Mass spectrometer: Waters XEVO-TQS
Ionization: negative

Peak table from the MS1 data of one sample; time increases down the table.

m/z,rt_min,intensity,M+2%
100.122,7.31,1.2e6,-
201.918,7.31,1.1e6,-
125.796,7.31,8.4e5,-
282.646,7.35,1.9e6,-
217.283,7.35,1.8e6,-
141.097,7.35,1.8e6,-
118.497,7.35,1.2e6,-
124.003,7.35,1.0e6,-
126.052,7.35,8.5e5,-
164.722,7.40,5.2e6,-
158.960,7.40,1.3e6,-
178.614,7.40,1.3e6,-
140.969,7.40,1.3e6,-
450.302,7.40,1.2e6,-
478.275,7.44,1.7e6,-
178.934,7.44,1.2e6,-
116.000,7.48,4.5e6,-
115.744,7.48,2.6e6,-
71.055,7.53,1.2e7,-
288.856,7.53,1.2e7,-
288.728,7.53,1.2e7,-
70.735,7.53,1.2e7,-
288.535,7.53,1.2e7,-
290.520,7.53,1.1e7,-
309.853,7.53,1.1e7,-
288.471,7.53,1.1e7,-
70.927,7.53,1.1e7,-
310.109,7.53,1.1e7,-
288.984,7.53,1.0e7,-
70.863,7.53,1.0e7,-
71.119,7.53,1.0e7,-
88.982,7.53,1.0e7,-
291.224,7.53,9.5e6,-
88.918,7.53,9.1e6,-
71.183,7.53,8.9e6,-
70.671,7.53,8.8e6,-
71.247,7.53,8.4e6,-
88.854,7.53,8.4e6,-
88.726,7.53,7.9e6,-
70.607,7.53,7.7e6,-
291.288,7.53,7.6e6,-
88.662,7.53,7.6e6,-
70.543,7.53,7.6e6,-
134.823,7.53,7.3e6,-
135.015,7.53,7.0e6,-
386.992,7.53,6.8e6,-
277.012,7.53,6.8e6,-
88.790,7.53,6.7e6,-
134.887,7.53,6.6e6,-
89.174,7.53,6.5e6,-
88.598,7.53,6.4e6,-
276.948,7.53,6.1e6,-
310.301,7.53,6.1e6,-
135.271,7.53,6.0e6,-
70.479,7.53,5.8e6,-
89.238,7.53,5.8e6,-
71.311,7.53,5.7e6,-
135.079,7.53,5.3e6,-
88.534,7.53,5.2e6,-
288.407,7.53,4.9e6,-
134.759,7.53,4.9e6,-
277.204,7.53,4.6e6,-
277.268,7.53,3.9e6,-
288.343,7.53,3.6e6,-
116.064,7.53,3.6e6,-
160.944,7.53,3.2e6,-
289.368,7.53,3.2e6,-
135.335,7.53,3.1e6,-
89.366,7.53,2.8e6,-
305.052,7.53,2.7e6,-
116.256,7.53,2.5e6,-
387.504,7.53,2.4e6,-
161.008,7.53,2.4e6,-
174.709,7.53,2.3e6,-
311.390,7.53,1.8e6,-
160.752,7.53,1.7e6,-
175.157,7.53,1.7e6,-
289.560,7.53,1.5e6,-
288.664,7.57,1.2e7,-
70.799,7.57,1.2e7,-
89.046,7.57,1.0e7,-
114.400,7.57,9.8e6,-
386.672,7.57,9.5e6,-
289.240,7.57,9.4e6,-
288.599,7.57,8.9e6,-
386.480,7.57,8.6e6,-
134.375,7.57,8.3e6,-
289.176,7.57,8.1e6,-
424.760,7.57,7.7e6,-
134.951,7.57,7.2e6,-
89.110,7.57,6.7e6,-
135.207,7.57,6.5e6,-
135.143,7.57,6.4e6,-
134.695,7.57,5.9e6,-
387.120,7.57,5.8e6,-
289.304,7.57,5.4e6,-
134.631,7.57,4.5e6,-
134.439,7.57,4.2e6,-
116.128,7.57,4.2e6,-
115.424,7.57,3.9e6,-
134.567,7.57,3.7e6,-
115.808,7.57,3.1e6,-
88.470,7.57,3.1e6,-
160.880,7.57,3.0e6,-
115.936,7.57,2.9e6,-
304.860,7.57,2.7e6,-
134.503,7.57,2.7e6,-
115.872,7.57,2.5e6,-
135.399,7.57,2.5e6,-
161.072,7.57,2.4e6,-
116.192,7.57,2.4e6,-
160.688,7.57,2.1e6,-
115.616,7.57,1.9e6,-
161.200,7.57,1.9e6,-
289.432,7.57,1.9e6,-
160.560,7.57,1.8e6,-
160.816,7.57,1.7e6,-
160.624,7.57,1.5e6,-
132.198,7.57,1.1e6,-
331.939,7.66,3.5e6,-
155.054,7.66,1.8e6,-
150.957,7.66,1.6e6,-
151.149,7.66,9.2e5,-
332.515,7.66,7.8e5,-
119.265,7.70,1.0e6,-
283.478,7.75,3.8e6,-
140.585,7.75,1.9e6,-
140.777,7.75,1.9e6,-
478.147,7.75,1.5e6,-
331.747,7.79,3.0e6,-
165.106,7.79,2.3e6,-
331.363,7.79,1.9e6,-
283.606,7.79,1.5e6,-
164.914,7.84,3.1e6,-
165.170,7.84,2.9e6,-
449.917,7.84,1.4e6,-
332.195,7.88,3.8e6,-
332.067,7.88,3.7e6,-
315.039,7.88,3.3e6,-
95.128,7.88,3.3e6,-
332.003,7.88,3.1e6,-
331.811,7.88,2.8e6,-
331.683,7.88,2.3e6,-
331.491,7.88,2.1e6,-
173.172,7.88,1.8e6,-
94.488,7.88,1.7e6,-
332.259,7.88,1.7e6,-
331.299,7.88,1.5e6,-
449.981,7.88,1.5e6,-
179.382,7.88,1.2e6,-
478.339,7.88,1.0e6,-
175.029,7.92,1.0e7,-
174.517,7.92,1.0e7,-
174.965,7.92,9.4e6,-
174.581,7.92,7.9e6,-
175.285,7.92,3.9e6,-
216.707,7.92,3.3e6,-
256.590,7.92,3.0e6,-
252.813,7.92,2.6e6,-
141.161,7.92,2.4e6,-
331.427,7.92,2.3e6,-
140.841,7.92,2.2e6,-
256.783,7.92,2.2e6,-
331.619,7.92,2.0e6,-
252.877,7.92,1.9e6,-
255.566,7.92,1.8e6,-
252.941,7.92,1.7e6,-
118.689,7.92,1.6e6,-
252.557,7.92,1.6e6,-
256.655,7.92,1.6e6,-
118.881,7.92,1.5e6,-
450.109,7.92,1.2e6,-
477.955,7.92,1.0e6,-
174.645,7.97,9.7e6,-
174.837,7.97,9.6e6,-
174.453,7.97,6.9e6,-
175.157,7.97,6.6e6,-
119.073,7.97,2.2e6,-
332.131,7.97,2.0e6,-
118.945,7.97,1.4e6,-
253.133,7.97,1.2e6,-
233.031,7.97,1.2e6,-
255.630,7.97,9.1e5,-
164.978,8.01,5.6e6,-
165.042,8.01,3.8e6,-
165.234,8.01,2.8e6,-
172.724,8.01,2.8e6,-
314.654,8.01,2.3e6,-
121.186,8.01,1.9e6,-
140.905,8.01,1.7e6,-
314.910,8.06,4.9e6,-
230.983,8.06,3.6e6,-
230.727,8.06,3.2e6,-
172.852,8.06,3.0e6,-
230.855,8.06,2.6e6,-
165.298,8.06,2.4e6,-
121.122,8.06,2.1e6,-
121.058,8.06,1.7e6,-
478.211,8.06,1.5e6,-
195.196,8.10,1.1e7,-
